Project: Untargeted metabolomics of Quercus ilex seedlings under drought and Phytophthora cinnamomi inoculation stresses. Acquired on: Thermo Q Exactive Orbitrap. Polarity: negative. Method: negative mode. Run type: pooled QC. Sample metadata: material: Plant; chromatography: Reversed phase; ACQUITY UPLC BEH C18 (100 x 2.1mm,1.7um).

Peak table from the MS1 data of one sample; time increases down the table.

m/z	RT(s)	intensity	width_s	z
435.1508	247	7.0e5	4	-
257.1508	247	4.7e5	3	-
419.0984	247	4.7e5	5	-
287.0561	248	4.5e6	3	1
591.1144	248	2.0e6	5	1
413.1664	248	1.1e6	5	1
407.1559	248	8.1e5	4	-
285.0403	248	8.0e5	4	-
313.0565	248	6.4e5	4	-
417.1402	248	6.2e5	5	-
241.1082	248	6.1e5	4	-
389.1455	248	5.6e5	3	-
381.1764	248	5.1e5	4	-
447.1145	248	4.8e5	4	-
415.0670	248	4.3e5	24	-
303.0509	249	2.9e6	5	1
675.1118	249	2.2e6	3	1
421.1131	249	1.0e6	4	1
575.1194	249	8.4e5	8	-
645.1226	249	7.8e5	4	1
499.0861	249	7.7e5	3	-
691.1285	249	6.4e5	3	-
469.0975	249	6.3e5	7	-
178.0509	249	5.6e5	3	-
173.0818	249	5.4e5	4	-
801.0792	249	5.3e5	3	-
588.0649	249	5.3e5	4	2
329.0877	250	1.6e6	4	-
597.1072	250	1.2e6	3	1
581.0914	250	9.8e5	4	-
347.0770	250	9.7e5	4	-
375.0931	250	8.7e5	4	-
519.0900	250	7.3e5	3	-
181.0870	250	6.6e5	3	-
391.1225	250	5.4e5	3	-
481.1356	250	4.6e5	3	-
437.1089	251	2.5e6	3	1
551.0390	251	2.2e6	3	2
327.1084	251	1.4e6	4	-
501.1832	251	7.9e5	4	-
299.0771	251	7.4e5	3	-
796.1643	251	6.0e5	9	2
225.0767	251	5.4e5	3	-
297.0249	251	5.0e5	3	-
339.0718	251	4.3e5	4	-
483.0783	251	2.5e6	4	1
633.0732	251	1.8e6	3	2
457.1715	251	9.6e5	4	-
511.2030	251	6.3e5	4	-
161.0819	251	4.9e5	4	-
449.0727	251	4.7e5	7	-
144.0454	252	3.3e6	4	1
377.0876	252	3.1e6	5	1
181.0506	252	2.5e6	3	-
439.1609	252	2.5e6	4	1
584.1062	252	1.3e6	4	2
405.0858	252	1.3e6	3	-
652.6346	252	1.0e6	5	-
321.1188	252	8.4e5	3	-
963.1754	252	7.8e5	12	1
746.0938	252	6.2e5	4	-
341.0876	252	6.0e5	5	-
911.2042	252	5.8e5	3	-
389.0880	252	5.6e5	3	-
256.0228	252	5.4e5	4	-
151.0400	253	5.0e6	30	-
325.0927	253	2.0e6	3	-
431.1557	253	1.5e6	3	-
403.1245	253	1.1e6	4	-
407.1347	253	6.9e5	6	1
477.1616	253	4.8e5	2	-
469.1715	254	2.5e6	4	1
542.0338	254	1.2e6	8	2
593.1302	254	8.9e5	4	1
858.0664	254	6.6e5	3	2
747.1007	254	5.3e5	6	-
121.0294	255	3.4e6	4	-
219.1236	255	1.0e6	3	-
447.1871	255	8.5e5	4	-
465.1038	255	5.7e5	5	-
568.1297	255	5.3e5	4	2
485.0913	255	5.2e5	3	-
148.0767	255	4.7e5	3	-
177.0192	256	3.4e6	3	1
689.1509	256	7.6e5	3	-
611.0679	256	6.0e5	6	2
382.1143	257	3.2e6	4	1
567.0966	257	2.3e6	4	1
527.1403	257	1.8e6	3	-
551.0809	257	1.8e6	4	1
175.0611	257	1.8e6	4	-
827.1234	257	1.3e6	4	-
822.0995	257	8.6e5	3	2
447.1639	257	8.6e5	3	-
521.0905	257	7.3e5	4	-
635.0420	257	7.2e5	3	-
485.1455	257	6.1e5	4	-
463.1801	257	5.9e5	3	-
557.1510	257	5.4e5	3	-
797.1335	257	5.3e5	3	-
347.1346	257	4.7e5	3	-
467.0360	257	1.7e6	3	2
511.1089	257	1.5e6	3	-
445.1351	257	1.4e6	4	-
489.0807	257	9.3e5	4	-
417.1403	257	9.2e5	3	-
401.1453	257	7.3e5	3	-
165.0192	258	2.0e6	4	-
451.2186	258	1.8e6	3	1
860.0819	258	1.5e6	4	2
541.1691	258	1.4e6	3	1
392.0385	258	1.1e6	3	2
413.1664	258	7.5e5	4	-
447.1144	258	5.7e5	7	-
259.0723	258	5.1e5	3	-
579.1505	259	4.2e6	3	1
647.1981	259	3.4e6	5	1
511.1794	259	1.2e6	3	1
650.0730	259	7.1e5	5	2
539.1400	259	6.7e5	3	-
403.1609	259	4.7e5	5	-
425.1454	260	2.7e6	3	1
449.1089	260	2.7e6	3	-
523.1666	260	1.6e6	3	-
495.1146	260	1.0e6	3	-
954.0977	260	9.8e5	3	2
175.0975	260	8.4e5	3	-
455.1560	260	7.3e5	4	-
631.2032	260	7.1e5	3	-
385.0564	260	5.7e5	3	-
391.1246	261	3.2e6	3	-
409.0598	261	2.0e6	3	-
784.0763	261	1.0e6	4	2
535.0859	261	9.7e5	3	-
435.0932	261	5.7e5	3	-
505.0962	261	5.3e5	3	-
483.1143	262	4.3e6	3	1
501.1829	262	2.4e6	3	1
453.0675	262	1.9e6	3	-
453.1190	262	1.8e6	3	-
785.0838	262	1.7e6	7	2
652.1328	262	1.3e6	9	1
686.0652	262	1.2e6	3	2
449.2027	262	1.0e6	3	-
729.1454	262	4.7e6	4	1
325.0927	262	4.2e6	4	1
709.0786	262	2.9e6	4	2
401.0876	262	1.9e6	2	-
384.1452	262	1.8e6	3	1
175.0611	262	1.7e6	3	-
417.1404	262	1.6e6	3	-
247.0247	262	1.2e6	4	-
307.0094	262	1.0e6	3	-
243.0484	262	6.6e5	3	-
358.1299	262	5.6e5	4	-
288.9991	262	5.6e5	3	-
423.0697	262	5.5e5	4	-
245.0090	262	5.2e5	3	-
861.0896	263	1.5e6	4	2
538.0558	263	1.3e6	4	2
677.2084	263	1.0e6	3	-
576.0533	263	7.4e5	3	2
347.1247	263	5.6e5	4	-
415.1246	264	4.6e6	3	1
355.1034	264	3.5e6	3	1
429.1037	264	1.7e6	3	-
436.0882	264	9.0e5	4	-
419.1560	264	6.6e5	4	-
597.1066	264	6.3e5	11	2
1017.2100	264	6.2e5	4	1
361.0928	264	5.7e5	4	-
573.1821	264	5.6e5	5	-
369.0825	265	2.8e6	6	1
593.1301	265	1.8e6	4	1
508.1007	265	1.5e6	3	2
407.1560	265	8.3e5	4	-
447.1872	265	7.5e5	3	-
395.1345	265	6.7e5	5	-
625.1404	265	5.9e5	3	-
523.1666	266	3.3e6	3	1
259.0723	266	1.2e6	3	-
261.0880	266	9.7e5	6	-
371.0982	266	6.2e5	3	-
601.0541	266	6.1e5	3	-
617.0309	266	4.7e5	3	-
395.1921	267	2.3e6	8	-
503.1769	267	1.7e6	3	-
587.0576	267	1.5e6	3	2
287.1500	267	1.3e6	4	-
431.1194	267	7.8e5	6	-
112.8191	267	4.4e5	18	-
407.0983	267	3.3e6	3	1
623.1406	267	1.5e6	3	-
635.0889	267	1.1e6	5	1
357.1189	267	1.1e6	3	-
469.0048	267	9.9e5	4	-
419.0984	267	5.4e5	5	-
645.1226	268	4.5e6	3	1
576.1269	268	4.2e6	4	2
477.1380	268	2.2e6	3	1
691.1283	268	2.1e6	3	1
341.1239	268	1.8e6	3	-
575.1192	268	1.8e6	4	-
493.1539	268	1.6e6	3	-
613.1118	268	1.5e6	3	-
199.0975	268	1.2e6	4	-
491.1230	268	9.1e5	3	-
389.0877	268	9.0e5	8	1
599.1155	268	8.7e5	3	-
415.1374	268	8.1e5	3	-
525.2183	268	7.8e5	4	-
413.1662	268	7.6e5	3	-
409.1712	268	6.4e5	7	-
697.0943	268	5.6e5	3	1
748.1091	268	5.3e5	4	2
695.0711	268	5.0e5	3	-
300.1087	269	3.1e6	4	-
471.1506	269	2.1e6	4	1
436.0880	269	9.6e5	4	-
453.1614	269	7.1e5	3	-
351.1294	269	6.3e5	4	-
323.1345	269	5.8e5	3	-
517.1557	269	5.7e5	4	-
541.0258	270	3.6e6	4	2
459.1508	270	2.6e6	4	1
499.0652	270	9.9e5	3	-
403.1242	270	9.2e5	3	-
287.0560	270	8.2e5	4	-
395.1193	270	7.1e5	3	-
663.0627	270	6.5e5	6	2
423.0697	270	6.0e5	3	-
437.0727	270	5.9e5	3	-
433.0754	270	5.8e5	3	-
195.0661	270	5.5e5	4	-
467.1773	270	4.4e5	3	-
337.0928	271	3.4e6	4	-
587.1980	271	2.4e6	3	1
861.0895	271	2.3e6	4	2
241.1081	271	2.0e6	4	-
571.2031	271	1.7e6	3	1
439.1221	271	1.7e6	3	-
541.2136	271	1.6e6	4	1
423.1061	271	1.6e6	3	-
409.1503	271	1.3e6	4	-
327.0518	271	9.9e5	3	-
466.0280	271	9.9e5	4	-
639.1695	271	8.2e5	3	1
333.1188	271	5.3e5	3	-
553.2136	271	5.2e5	3	-
349.0926	271	4.9e5	3	-
551.0389	271	4.2e6	3	2
323.0326	271	2.5e6	3	-
429.1036	271	1.8e6	3	-
229.0691	271	1.6e6	3	-
217.0505	271	1.5e6	4	-
259.0587	271	1.3e6	3	-
439.1608	271	9.8e5	5	1
325.0296	271	8.9e5	3	-
784.0758	271	7.5e5	4	2
617.1302	271	5.5e5	4	1
384.1299	271	5.4e5	4	-
369.0380	271	5.2e5	3	-
437.0259	271	5.0e5	2	-
562.0300	271	4.6e5	3	-
327.0719	272	3.2e6	3	1
391.1012	272	2.5e6	4	-
467.1193	272	2.4e6	3	-
361.1121	272	2.2e6	3	-
215.0350	272	1.7e6	4	-
617.0498	272	1.5e6	3	2
407.1170	272	1.3e6	4	-
403.1609	272	1.1e6	4	-
387.1298	272	9.0e5	7	-
539.1768	272	4.5e5	4	-
519.1716	272	4.4e5	3	1
477.0674	273	4.4e6	5	1
583.1642	273	1.1e6	3	-
485.1874	273	9.4e5	3	-
377.1240	273	9.1e5	3	-
469.1713	273	8.6e5	4	1
599.1800	273	7.8e5	3	-
168.9893	273	6.9e5	6	-
473.1661	273	6.0e5	3	-
419.1559	273	5.5e5	5	-
335.0772	274	5.0e6	3	1
403.0645	274	3.9e6	3	-
387.0486	274	3.2e6	3	-
468.0439	274	3.1e6	3	2
357.0591	274	2.4e6	3	-
503.1770	274	1.5e6	3	-
325.0482	274	1.1e6	3	-
611.0676	274	1.1e6	4	2
453.1033	274	9.7e5	3	-
469.1507	274	7.4e5	3	-
512.0592	274	6.0e5	5	1
363.1660	275	4.6e6	3	1
447.1509	275	4.4e6	4	1
587.1981	275	1.6e6	3	-
353.1452	275	1.2e6	3	-
467.0362	275	7.9e5	4	2
411.1872	275	7.8e5	10	1
1017.2099	275	7.5e5	3	-
179.0349	275	6.2e5	7	-
535.0858	275	5.9e5	4	-
435.0931	275	5.3e5	4	-
429.1401	276	3.7e6	4	1
449.2029	276	3.5e6	4	1
431.1194	276	1.5e6	3	1
499.1611	276	9.4e5	5	1
303.0872	276	8.5e5	3	-
508.1008	276	8.1e5	4	2
159.0662	276	7.9e5	3	-
227.0924	276	7.5e5	3	-
491.1227	276	6.5e5	3	-
609.1812	276	5.6e5	3	-
395.1921	276	1.8e6	3	1
511.2029	276	9.2e5	4	-
413.1664	276	7.9e5	4	-
860.0816	276	7.8e5	10	2
112.9817	277	1.8e6	32	-
467.0831	277	1.3e6	3	-
363.1196	277	1.1e6	3	-
425.0150	277	9.7e5	3	-
435.2234	277	9.3e5	2	-
341.1240	277	8.0e5	3	-
177.0192	277	7.7e5	3	-
467.2138	277	4.7e5	3	-
533.1873	278	3.7e6	3	1
325.0928	278	2.8e6	4	1
351.1295	278	1.6e6	4	-
547.0858	278	1.4e6	3	1
189.0768	278	1.3e6	4	-
517.0960	278	1.2e6	3	-
361.1113	278	1.1e6	3	-
391.1012	278	1.1e6	3	-
481.0989	278	7.5e5	3	-
935.0794	278	7.0e5	4	2
872.0805	278	6.1e5	7	2
910.0782	278	5.0e5	5	2
495.2085	278	4.8e5	6	-
865.1984	279	1.9e6	11	1
361.0929	279	1.9e6	3	-
223.0611	279	1.8e6	3	-
471.1719	279	1.6e6	4	1
399.0356	279	1.6e6	3	-
553.1537	279	1.2e6	3	-
569.1697	279	1.1e6	3	-
465.1225	279	8.7e5	4	-
181.0506	279	7.5e5	4	-
533.1067	279	7.1e5	3	-
341.0875	279	6.5e5	3	-
325.1135	279	5.5e5	3	-
491.1466	279	5.3e5	4	-
417.1394	279	5.2e5	5	-
455.1769	279	5.2e5	4	-
197.0454	279	5.1e5	6	-
709.0793	279	5.0e5	7	2
435.1295	280	4.7e6	3	1
379.1606	280	2.9e6	3	1
493.1539	280	2.5e6	3	1
477.1380	280	2.2e6	3	1
107.0502	280	1.7e6	4	-
441.0826	280	1.6e6	4	-
481.1350	280	1.3e6	3	-
415.1376	280	1.2e6	3	-
459.1509	280	8.0e5	3	-
323.0408	280	7.4e5	3	-
315.1197	280	6.2e5	4	-
355.1033	280	5.6e5	4	-
206.0821	280	5.0e5	3	-
549.1226	280	4.9e5	3	-
439.0861	280	4.9e5	4	-
471.1510	280	4.4e5	6	-
373.1502	281	3.4e6	3	1
527.0646	281	2.6e6	3	2
519.2056	281	2.3e6	3	-
591.1870	281	2.0e6	4	1
834.0729	281	1.8e6	2	2
441.1895	281	1.1e6	3	-
475.1455	281	7.4e5	4	-
879.2140	281	6.2e5	3	-
515.1539	281	5.1e5	4	-
529.1771	281	4.4e5	3	-
431.1193	281	1.6e6	4	-
391.1223	281	1.4e6	3	-
796.0752	281	1.4e6	3	2
421.1118	281	1.3e6	3	-
387.1294	281	8.9e5	5	1
239.1289	281	8.7e5	3	-
784.0763	281	7.9e5	6	2
353.1217	281	7.0e5	3	-
333.1190	281	5.6e5	3	-
437.1453	281	5.1e5	3	-
337.1053	281	4.4e5	3	-
543.1929	282	3.2e6	4	1
199.0975	282	1.7e6	4	1
225.0767	282	1.7e6	4	-
233.1029	282	1.0e6	3	-
265.0752	282	9.7e5	3	-
385.0564	282	6.5e5	4	-
